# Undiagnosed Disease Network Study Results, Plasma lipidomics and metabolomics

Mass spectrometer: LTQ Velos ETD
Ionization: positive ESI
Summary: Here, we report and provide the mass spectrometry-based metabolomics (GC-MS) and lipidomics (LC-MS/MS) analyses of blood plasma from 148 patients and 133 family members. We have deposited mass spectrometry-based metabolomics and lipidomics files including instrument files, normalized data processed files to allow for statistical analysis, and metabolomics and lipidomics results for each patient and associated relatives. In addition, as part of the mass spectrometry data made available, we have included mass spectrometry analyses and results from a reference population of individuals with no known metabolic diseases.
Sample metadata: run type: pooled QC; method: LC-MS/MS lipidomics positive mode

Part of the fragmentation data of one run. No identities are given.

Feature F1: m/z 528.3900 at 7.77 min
+++, >25%	104.107 / 184.074 / 528.394
++, 5-25%	510.384
+, <5%	258.111

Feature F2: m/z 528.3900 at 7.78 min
+++, >25%	184.067 / 510.447
++, 5-25%	511.403 / 528.394

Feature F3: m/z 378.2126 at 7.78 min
+++, >25%	99.065 / 248.027 / 360.357 / 361.262
++, 5-25%	101.097 / 113.101 / 115.125 / 157.112 / 195.167 / 322.104

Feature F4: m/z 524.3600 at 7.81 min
+++, >25%	184.031 / 505.439 / 506.373
++, 5-25%	185.057 / 186.099
+, <5%	504.420

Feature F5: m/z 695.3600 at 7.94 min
+++, >25%	677.500 / 686.895
++, 5-25%	393.046 / 495.303 / 565.223 / 607.332 / 635.531 / 637.505 / 659.120 / 678.592

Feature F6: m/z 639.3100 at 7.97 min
+++, >25%	527.187 / 583.249
++, 5-25%	394.090 / 395.093 / 526.185 / 582.247 / 639.312
+, <5%	337.024 / 393.087 / 471.124

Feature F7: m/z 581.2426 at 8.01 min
+++, >25%	525.275 / 526.135 / 581.238

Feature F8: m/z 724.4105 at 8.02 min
+++, >25%	663.101 / 664.400 / 689.351 / 690.534 / 705.555 / 706.526 / 707.529
++, 5-25%	547.290 / 594.411 / 665.500

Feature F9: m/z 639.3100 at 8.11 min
+++, >25%	527.187 / 583.250
++, 5-25%	394.090 / 395.092 / 526.185 / 582.246 / 639.313
+, <5%	337.023 / 338.027 / 393.087

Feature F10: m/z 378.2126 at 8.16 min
+++, >25%	97.128 / 99.047 / 113.063 / 115.131 / 123.058 / 157.080 / 248.261 / 343.226 / 360.305 / 361.253

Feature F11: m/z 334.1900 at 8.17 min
+++, >25%	109.105 / 115.067 / 123.140 / 157.146 / 171.109 / 215.135 / 316.290 / 317.234
++, 5-25%	169.114 / 298.093

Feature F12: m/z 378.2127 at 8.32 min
+++, >25%	319.208 / 360.387 / 361.222
++, 5-25%	97.091 / 99.133 / 113.111 / 115.144 / 157.076 / 248.128 / 318.237

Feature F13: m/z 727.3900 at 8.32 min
+++, >25%	613.270 / 669.332 / 727.387
++, 5-25%	123.041 / 123.080 / 137.058 / 181.083 / 195.099 / 295.154 / 369.184

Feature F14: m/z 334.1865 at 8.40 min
+++, >25%	316.220 / 317.185
++, 5-25%	97.072 / 99.135 / 101.032 / 113.100 / 115.100 / 157.076 / 171.075 / 299.154

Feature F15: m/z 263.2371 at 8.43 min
+++, >25%	245.234
++, 5-25%	95.116 / 121.110 / 123.111 / 132.114 / 135.100 / 149.130 / 163.126 / 165.177 / 175.126

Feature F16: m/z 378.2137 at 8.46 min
+++, >25%	318.211 / 319.195
++, 5-25%	97.065 / 99.044 / 336.221
+, <5%	101.060 / 111.080 / 115.075 / 141.092 / 337.207

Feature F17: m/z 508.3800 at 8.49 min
+++, >25%	104.080 / 490.356
++, 5-25%	184.155 / 431.310 / 448.415 / 449.261 / 489.429 / 491.355
+, <5%	450.173 / 471.460

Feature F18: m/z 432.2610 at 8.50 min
+++, >25%	223.123 / 377.092 / 401.367 / 415.378 / 416.286
++, 5-25%	205.100 / 373.294 / 387.467 / 400.426 / 414.411

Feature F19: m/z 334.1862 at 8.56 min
+++, >25%	97.096 / 101.071 / 157.139 / 169.147 / 316.256 / 317.194
++, 5-25%	109.103 / 115.102 / 171.112 / 299.196

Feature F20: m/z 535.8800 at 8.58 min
+++, >25%	417.895 / 475.862 / 476.926 / 518.410
++, 5-25%	184.042 / 494.931 / 517.404 / 519.278
+, <5%	495.912 / 512.929

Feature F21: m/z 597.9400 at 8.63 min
+++, >25%	467.268 / 537.242 / 538.022 / 579.427 / 580.371 / 581.444
++, 5-25%	295.242 / 367.249 / 539.247 / 540.360

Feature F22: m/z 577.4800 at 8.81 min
+++, >25%	541.460 / 559.498 / 577.488
++, 5-25%	523.451 / 558.809
+, <5%	279.245 / 375.326 / 391.351 / 433.332 / 435.354

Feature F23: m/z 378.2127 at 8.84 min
+++, >25%	97.062 / 101.075 / 113.088 / 115.058 / 157.040 / 248.132 / 360.208 / 361.265
++, 5-25%	123.154 / 343.245

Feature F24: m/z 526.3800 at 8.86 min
+++, >25%	184.076 / 185.073 / 508.430
++, 5-25%	186.074 / 507.455 / 509.410
+, <5%	506.412

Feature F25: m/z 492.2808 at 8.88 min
+++, >25%	432.295 / 473.517 / 474.466 / 475.303
++, 5-25%	111.124 / 123.070 / 157.028 / 362.238 / 457.351 / 483.587

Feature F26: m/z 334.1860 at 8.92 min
+++, >25%	101.117 / 169.180 / 171.099 / 316.320 / 317.197
++, 5-25%	99.013 / 113.139 / 157.133 / 167.180 / 215.263

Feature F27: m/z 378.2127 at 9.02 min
+++, >25%	97.045 / 99.054 / 101.086 / 111.140 / 115.091 / 123.096 / 157.035 / 248.117 / 360.218 / 361.237

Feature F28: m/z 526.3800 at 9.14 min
+++, >25%	184.029 / 507.377 / 508.365
++, 5-25%	185.052 / 186.051 / 506.474

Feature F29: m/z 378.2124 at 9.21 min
+++, >25%	97.131 / 113.092 / 115.151 / 157.135 / 248.270 / 360.289 / 361.291
++, 5-25%	93.110 / 231.174 / 343.202

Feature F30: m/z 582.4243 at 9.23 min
+++, >25%	524.389
++, 5-25%	564.327 / 565.417
+, <5%	283.333 / 526.255 / 547.285

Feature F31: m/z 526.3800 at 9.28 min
+++, >25%	508.375
++, 5-25%	184.080 / 185.062 / 507.395
+, <5%	186.068 / 506.373

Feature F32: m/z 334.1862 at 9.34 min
+++, >25%	101.118 / 115.055 / 169.147 / 171.124 / 316.160 / 317.115
++, 5-25%	109.136 / 113.021 / 149.097 / 167.072

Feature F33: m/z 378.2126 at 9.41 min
+++, >25%	99.029 / 101.138 / 115.098 / 141.145 / 157.153 / 248.139 / 318.250 / 360.296 / 361.289
++, 5-25%	97.135

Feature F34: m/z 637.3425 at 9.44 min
+++, >25%	353.188 / 581.289 / 637.343
++, 5-25%	165.031 / 241.063 / 297.125 / 393.087 / 525.163 / 525.227 / 581.216

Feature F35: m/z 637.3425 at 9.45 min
+++, >25%	581.284
++, 5-25%	353.192
+, <5%	525.228 / 581.968 / 619.364

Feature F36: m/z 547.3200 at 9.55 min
+++, >25%	487.270 / 528.639 / 529.446 / 530.310
++, 5-25%	417.260 / 459.320 / 488.326 / 489.350 / 503.381 / 511.518

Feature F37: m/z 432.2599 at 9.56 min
+++, >25%	415.348 / 416.266
++, 5-25%	320.851 / 323.115 / 373.181 / 375.277 / 387.373 / 397.331 / 398.371 / 414.454

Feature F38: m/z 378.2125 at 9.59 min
+++, >25%	99.038 / 113.092 / 157.150 / 248.237 / 360.301 / 361.308
++, 5-25%	101.106 / 111.084 / 141.153 / 318.292

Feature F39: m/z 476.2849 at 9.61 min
+++, >25%	441.442 / 459.390 / 460.287
++, 5-25%	358.895 / 417.358 / 418.050 / 419.269 / 419.883 / 431.448 / 458.249

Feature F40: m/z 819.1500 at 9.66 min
+++, >25%	537.802 / 759.226
++, 5-25%	801.666
+, <5%	631.343 / 688.504 / 689.417 / 745.528 / 800.965 / 802.641

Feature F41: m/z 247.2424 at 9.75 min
+++, >25%	121.084 / 135.106 / 149.138 / 163.165 / 165.123 / 177.170 / 191.236
++, 5-25%	95.103 / 151.177 / 205.230

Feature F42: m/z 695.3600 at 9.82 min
+++, >25%	337.127 / 507.385 / 565.362 / 607.500 / 621.414 / 635.431 / 637.461 / 659.557 / 676.629 / 677.453

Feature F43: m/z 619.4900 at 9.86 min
+++, >25%	339.281
++, 5-25%	386.895 / 601.510
+, <5%	337.313 / 559.403 / 561.356 / 602.433

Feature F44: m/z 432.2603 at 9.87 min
+++, >25%	415.387 / 416.326
++, 5-25%	283.325 / 323.042 / 333.144 / 345.257 / 373.224 / 375.180 / 387.376 / 397.384

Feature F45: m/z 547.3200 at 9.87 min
+++, >25%	97.064 / 104.107 / 109.101 / 113.059 / 123.042 / 123.081 / 133.086 / 255.123 / 487.276 / 488.282

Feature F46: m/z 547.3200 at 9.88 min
+++, >25%	487.252 / 529.416 / 530.275
++, 5-25%	417.202 / 459.315 / 489.277 / 501.410 / 503.261 / 511.463 / 528.430

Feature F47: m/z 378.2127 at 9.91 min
+++, >25%	97.088 / 99.013 / 113.117 / 115.118 / 123.114 / 141.124 / 157.193 / 248.137 / 360.335 / 361.268

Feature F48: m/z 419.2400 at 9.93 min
+++, >25%	360.839
+, <5%	335.832 / 401.343

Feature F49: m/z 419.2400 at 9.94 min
+++, >25%	401.299 / 402.288
++, 5-25%	123.143 / 321.233 / 331.259 / 359.344 / 361.030 / 363.283 / 373.299 / 383.324

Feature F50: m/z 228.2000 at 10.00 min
+++, >25%	175.151 / 193.134 / 211.137
++, 5-25%	170.184 / 210.173 / 228.203
+, <5%	129.022 / 169.120 / 182.080 / 192.207

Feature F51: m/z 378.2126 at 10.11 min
+++, >25%	99.029 / 360.281 / 361.213 / 378.207
++, 5-25%	97.090 / 101.121 / 113.016 / 115.114 / 123.100 / 157.110

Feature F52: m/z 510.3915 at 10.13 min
+++, >25%	493.398 / 510.385
++, 5-25%	104.085 / 492.342
+, <5%	184.048 / 433.309 / 450.297 / 451.456 / 474.473 / 475.357

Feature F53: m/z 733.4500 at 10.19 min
+++, >25%	603.409 / 635.523 / 645.425 / 673.652 / 675.565 / 715.488 / 716.585
++, 5-25%	601.364 / 689.486 / 698.545

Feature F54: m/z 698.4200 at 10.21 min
+++, >25%	508.282 / 642.375
++, 5-25%	452.169 / 586.299
+, <5%	191.105 / 506.296 / 680.664 / 681.503

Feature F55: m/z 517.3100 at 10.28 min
+++, >25%	499.376 / 500.277
++, 5-25%	255.175 / 387.243 / 457.151 / 458.044 / 459.218 / 473.220 / 481.427 / 482.312

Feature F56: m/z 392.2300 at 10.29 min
+++, >25%	113.124 / 149.023 / 279.240 / 357.179 / 374.380 / 375.285
++, 5-25%	150.110 / 157.188 / 262.127 / 280.195

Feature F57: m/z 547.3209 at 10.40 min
+++, >25%	417.187 / 528.647 / 529.448 / 530.323
++, 5-25%	447.178 / 459.324 / 487.220 / 489.288 / 511.537 / 512.334

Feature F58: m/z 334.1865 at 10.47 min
+++, >25%	97.127 / 316.241 / 317.238
++, 5-25%	99.127 / 115.020 / 149.029 / 157.118 / 169.170 / 171.062 / 299.242

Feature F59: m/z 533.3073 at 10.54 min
+++, >25%	497.491 / 515.431
++, 5-25%	403.259 / 445.448 / 473.258 / 475.157 / 498.399 / 516.423 / 524.793
+, <5%	487.516

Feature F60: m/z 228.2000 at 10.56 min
+++, >25%	175.161 / 193.127 / 210.171 / 211.112
++, 5-25%	170.052 / 182.002
+, <5%	95.132 / 151.164 / 168.161 / 169.142

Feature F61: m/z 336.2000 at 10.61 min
+++, >25%	318.229 / 319.246
++, 5-25%	97.094 / 99.096 / 115.149 / 222.121 / 276.207 / 278.123 / 290.291 / 300.215

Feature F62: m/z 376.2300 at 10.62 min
+++, >25%	99.086 / 157.044 / 341.204 / 358.350 / 359.168
++, 5-25%	97.071 / 113.054 / 115.062 / 299.175 / 316.190

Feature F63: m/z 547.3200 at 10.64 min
+++, >25%	528.733 / 529.474 / 530.228
++, 5-25%	417.203 / 459.371 / 487.330 / 489.341 / 511.272 / 512.315 / 538.592

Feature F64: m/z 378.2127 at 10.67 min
+++, >25%	248.106 / 360.240 / 361.190 / 378.217
++, 5-25%	97.109 / 99.063 / 113.140 / 115.095 / 141.134 / 157.178

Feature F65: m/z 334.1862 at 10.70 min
+++, >25%	316.327 / 317.250
++, 5-25%	101.092 / 115.105 / 149.138 / 157.110 / 169.131 / 171.141 / 274.241 / 299.238

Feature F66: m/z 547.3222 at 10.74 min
+++, >25%	487.263 / 528.668 / 529.483 / 530.335
++, 5-25%	417.241 / 459.164 / 489.272 / 503.268 / 511.486 / 538.551

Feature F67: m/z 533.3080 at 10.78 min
+++, >25%	497.408 / 515.385
++, 5-25%	403.144 / 415.836 / 473.524 / 475.235 / 487.557 / 498.106 / 516.286 / 524.743

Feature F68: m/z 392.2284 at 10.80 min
+++, >25%	99.057 / 113.046 / 149.060 / 279.132 / 280.149 / 357.157 / 374.362 / 375.210
++, 5-25%	150.083 / 373.660

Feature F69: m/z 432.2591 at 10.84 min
+++, >25%	415.306 / 416.327
++, 5-25%	312.290 / 313.372 / 321.009 / 373.175 / 375.214 / 397.251 / 398.246 / 414.678

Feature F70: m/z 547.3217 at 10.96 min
+++, >25%	528.449 / 529.417 / 530.291
++, 5-25%	417.274 / 459.354 / 487.100 / 489.316 / 503.271 / 511.473 / 512.350

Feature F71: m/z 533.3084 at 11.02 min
+++, >25%	497.491 / 515.506 / 524.861
++, 5-25%	403.311 / 445.310 / 473.230 / 475.229 / 487.392 / 516.451 / 525.479

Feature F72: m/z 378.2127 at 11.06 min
+++, >25%	97.093 / 99.052 / 113.089 / 115.032 / 157.089 / 360.314 / 361.146
++, 5-25%	111.053 / 123.142 / 248.217

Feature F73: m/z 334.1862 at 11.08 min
+++, >25%	115.132 / 149.191 / 171.156 / 316.245 / 317.202
++, 5-25%	111.121 / 113.120 / 167.096 / 169.143 / 274.273

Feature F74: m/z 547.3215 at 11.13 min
+++, >25%	528.738 / 529.487 / 530.276
++, 5-25%	417.228 / 459.364 / 487.202 / 489.254 / 503.366 / 511.145 / 512.290

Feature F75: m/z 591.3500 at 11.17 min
+++, >25%	573.447 / 574.436
++, 5-25%	461.395 / 503.374 / 517.319 / 529.581 / 531.374 / 533.436 / 547.212 / 556.350

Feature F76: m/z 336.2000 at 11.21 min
+++, >25%	97.065 / 99.044 / 138.092 / 164.106 / 204.139 / 298.778 / 318.210

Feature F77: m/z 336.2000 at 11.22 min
+++, >25%	318.212 / 319.284
++, 5-25%	97.107 / 123.145 / 164.160 / 222.183 / 248.272 / 276.177 / 290.264 / 301.253

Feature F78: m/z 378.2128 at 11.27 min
+++, >25%	97.125 / 99.050 / 101.092 / 113.110 / 115.086 / 123.073 / 157.143 / 248.255 / 360.277 / 361.288

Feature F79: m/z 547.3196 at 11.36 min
+++, >25%	528.623 / 529.458 / 530.443
++, 5-25%	417.196 / 459.320 / 487.426 / 489.403 / 503.359 / 511.357 / 512.299

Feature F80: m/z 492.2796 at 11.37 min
+++, >25%	362.236 / 432.377 / 457.159 / 473.350 / 474.379 / 475.204
++, 5-25%	123.043 / 157.094 / 173.076 / 434.394

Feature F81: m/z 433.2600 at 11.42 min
+++, >25%	415.254 / 416.301
++, 5-25%	313.354 / 321.051 / 373.179 / 375.267 / 387.367 / 391.244 / 392.479 / 397.338

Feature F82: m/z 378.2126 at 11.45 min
+++, >25%	99.021 / 113.057 / 115.150 / 123.116 / 157.062 / 360.251 / 361.211
++, 5-25%	101.100 / 248.204 / 342.219

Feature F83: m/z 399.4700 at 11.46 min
+++, >25%	199.073 / 299.162
++, 5-25%	101.096 / 123.042 / 143.010 / 267.120 / 296.296 / 311.147
+, <5%	183.063 / 195.099

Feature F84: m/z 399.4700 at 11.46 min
+++, >25%	299.140
++, 5-25%	199.069 / 311.152 / 358.432 / 381.266
+, <5%	255.206 / 267.071 / 269.171 / 339.205 / 353.323

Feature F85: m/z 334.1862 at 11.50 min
+++, >25%	97.099 / 115.097 / 169.108 / 171.045 / 299.204 / 316.278 / 317.119
++, 5-25%	113.097 / 149.056 / 215.135

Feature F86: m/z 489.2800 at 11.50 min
+++, >25%	317.182 / 377.138 / 471.394 / 472.300
++, 5-25%	359.018 / 401.140 / 429.276 / 431.264 / 470.504 / 480.973

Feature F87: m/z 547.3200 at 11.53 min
+++, >25%	528.639 / 529.452 / 530.305
++, 5-25%	417.373 / 459.346 / 485.429 / 487.312 / 489.259 / 511.477 / 512.401

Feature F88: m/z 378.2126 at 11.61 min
+++, >25%	97.129 / 99.032 / 113.081 / 115.102 / 141.148 / 157.157 / 248.184 / 318.220 / 360.293 / 361.274

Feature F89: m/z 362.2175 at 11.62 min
+++, >25%	344.426 / 345.190
++, 5-25%	97.029 / 99.047 / 101.079 / 111.125 / 113.069 / 123.126 / 157.158 / 327.301

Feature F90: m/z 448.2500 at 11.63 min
+++, >25%	413.320 / 430.411 / 431.228
++, 5-25%	99.024 / 115.055 / 123.106 / 141.043 / 169.038 / 318.193 / 371.216

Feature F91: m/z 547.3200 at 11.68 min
+++, >25%	528.614 / 529.503 / 530.401
++, 5-25%	417.345 / 459.415 / 487.332 / 489.290 / 503.376 / 511.431 / 512.307

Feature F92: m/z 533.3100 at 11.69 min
+++, >25%	474.872
++, 5-25%	304.904 / 322.915 / 347.923 / 415.859 / 473.877 / 492.882 / 497.434 / 515.448 / 533.318

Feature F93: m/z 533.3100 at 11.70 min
+++, >25%	473.222 / 475.101 / 515.415 / 524.855
++, 5-25%	403.232 / 445.247 / 473.917 / 497.585 / 514.589 / 516.371

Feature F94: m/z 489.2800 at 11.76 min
+++, >25%	317.104 / 377.099 / 471.276 / 472.238 / 480.732
++, 5-25%	335.179 / 401.222 / 429.336 / 431.270 / 453.205

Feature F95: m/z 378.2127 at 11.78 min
+++, >25%	99.001 / 113.075 / 115.141 / 123.101 / 141.101 / 157.073 / 248.230 / 318.180 / 360.329 / 361.289

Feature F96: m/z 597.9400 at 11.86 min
+++, >25%	467.286 / 537.398 / 538.016 / 579.453 / 580.405 / 581.426
++, 5-25%	311.244 / 353.209 / 509.337 / 539.322

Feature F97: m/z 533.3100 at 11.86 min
+++, >25%	474.873
++, 5-25%	288.910 / 304.906 / 322.917 / 347.923 / 415.859 / 431.855 / 492.883 / 497.434 / 515.444

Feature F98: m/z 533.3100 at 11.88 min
+++, >25%	473.305 / 473.981 / 475.077 / 497.445 / 515.452 / 516.343 / 524.990
++, 5-25%	403.247 / 415.813 / 514.672

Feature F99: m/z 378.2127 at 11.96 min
+++, >25%	97.065 / 99.078 / 111.142 / 115.103 / 248.109 / 360.329 / 361.209
++, 5-25%	101.107 / 123.100 / 157.125

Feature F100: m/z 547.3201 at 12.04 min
+++, >25%	529.519 / 530.333
++, 5-25%	417.307 / 459.272 / 487.429 / 489.247 / 503.501 / 511.518 / 512.291 / 528.602
